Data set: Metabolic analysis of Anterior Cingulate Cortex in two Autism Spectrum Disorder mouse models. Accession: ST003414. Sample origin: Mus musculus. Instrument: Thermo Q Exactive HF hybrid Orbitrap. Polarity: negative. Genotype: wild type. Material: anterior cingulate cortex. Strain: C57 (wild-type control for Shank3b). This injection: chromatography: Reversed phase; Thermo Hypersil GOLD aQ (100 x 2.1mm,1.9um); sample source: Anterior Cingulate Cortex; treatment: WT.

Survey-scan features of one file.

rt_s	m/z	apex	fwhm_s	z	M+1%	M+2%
64	239.913	1.3e5	4	-	-	-
64	419.025	1.2e5	4	-	-	-
64	234.873	1.1e5	3	-	-	-
64	330.939	1.0e5	3	-	-	-
64	289.069	9.9e4	3	-	-	-
64	271.058	9.6e4	3	-	-	-
64	359.004	9.3e4	3	-	-	-
65	308.956	1.0e6	5	1	11	14
65	363.879	1.0e6	4	-	-	-
65	203.948	7.7e5	5	1	5	-
65	364.876	7.2e5	4	-	-	-
65	362.881	5.0e5	4	-	-	-
65	365.874	4.1e5	4	-	-	-
65	216.854	4.1e5	4	-	-	-
65	525.020	2.8e5	5	-	-	-
65	202.950	2.7e5	5	-	-	-
65	328.944	2.6e5	3	-	-	-
65	275.018	2.5e5	2	-	-	-
65	247.937	2.4e5	4	-	-	-
65	380.016	2.1e5	5	-	-	-
65	283.914	1.6e5	3	-	-	-
65	329.941	1.4e5	3	-	-	-
65	366.872	1.3e5	4	-	-	-
65	204.946	1.2e5	4	-	-	-
65	579.029	1.0e5	4	-	-	-
65	353.006	1.0e5	3	-	-	-
65	217.854	9.9e4	4	-	-	-
65	273.003	9.8e4	3	-	-	-
65	423.901	9.6e4	3	-	-	-
65	289.948	9.3e4	3	-	-	-
66	403.010	6.2e5	3	-	-	-
66	301.925	4.9e5	3	-	-	-
66	236.037	2.1e5	7	-	-	-
66	300.927	2.0e5	3	-	-	-
66	586.938	9.9e4	3	-	-	-
66	213.900	8.4e5	4	-	-	-
66	294.994	6.1e5	3	-	-	-
66	236.988	4.4e5	3	-	-	-
66	212.902	3.9e5	3	-	-	-
66	214.930	3.1e5	3	-	-	-
66	332.007	2.8e5	3	-	-	-
66	331.009	2.6e5	3	-	-	-
66	169.910	2.6e5	3	-	-	-
66	168.912	2.5e5	3	-	-	-
66	217.017	2.2e5	3	-	-	-
66	185.878	2.1e5	3	-	-	-
66	344.907	2.1e5	3	-	-	-
66	214.897	1.6e5	3	-	-	-
66	436.958	1.5e5	3	-	-	-
66	366.892	1.2e5	4	-	-	-
66	297.071	1.1e5	3	-	-	-
66	229.047	1.1e5	3	-	-	-
66	338.067	1.1e5	3	-	-	-
66	282.917	9.3e4	4	-	-	-
67	232.940	9.7e5	3	-	-	-
67	421.989	9.3e5	3	-	-	-
67	249.954	9.3e5	4	-	-	-
67	196.886	8.2e5	3	-	-	-
67	364.981	6.8e5	3	-	-	-
67	401.052	6.7e5	4	-	-	-
67	291.977	6.5e5	3	-	-	-
67	271.972	6.3e5	3	-	-	-
67	328.927	5.9e5	3	-	-	-
67	248.956	5.4e5	4	-	-	-
67	272.009	5.1e5	4	-	-	-
67	261.073	4.9e5	6	-	-	-
67	363.983	4.0e5	6	-	-	-
67	422.987	4.0e5	3	-	-	-
67	423.984	3.3e5	3	-	-	-
67	211.966	2.5e5	3	-	-	-
67	257.079	2.4e5	5	-	-	-
67	373.057	2.2e5	3	-	-	-
67	250.951	2.0e5	4	-	-	-
67	375.962	2.0e5	3	-	-	-
67	311.002	1.6e5	3	-	-	-
67	186.876	1.5e5	3	-	-	-
67	196.977	1.4e5	4	-	-	-
67	336.017	1.4e5	3	-	-	-
67	318.975	1.2e5	4	-	-	-
68	264.943	8.8e5	3	-	-	-
68	161.007	8.6e5	3	-	-	-
68	333.028	8.1e5	5	-	-	-
68	152.987	7.4e5	4	-	-	-
68	405.010	7.3e5	2	-	-	-
68	282.954	7.3e5	3	-	-	-
68	219.012	5.8e5	3	-	-	-
68	154.966	5.5e5	3	-	-	-
68	210.992	5.2e5	3	-	-	-
68	331.949	4.9e5	3	-	-	-
68	306.941	4.1e5	3	-	-	-
68	182.997	3.8e5	3	-	-	-
68	293.991	3.7e5	3	-	-	-
68	296.821	3.2e5	2	-	-	-
68	175.933	1.5e5	3	-	-	-
68	330.045	1.5e5	3	-	-	-
68	148.965	1.3e5	4	-	-	-
68	255.955	1.2e5	3	-	-	-
69	266.959	1.0e6	2	-	-	-
69	319.045	9.7e5	4	-	-	-
69	363.997	8.5e5	3	-	-	-
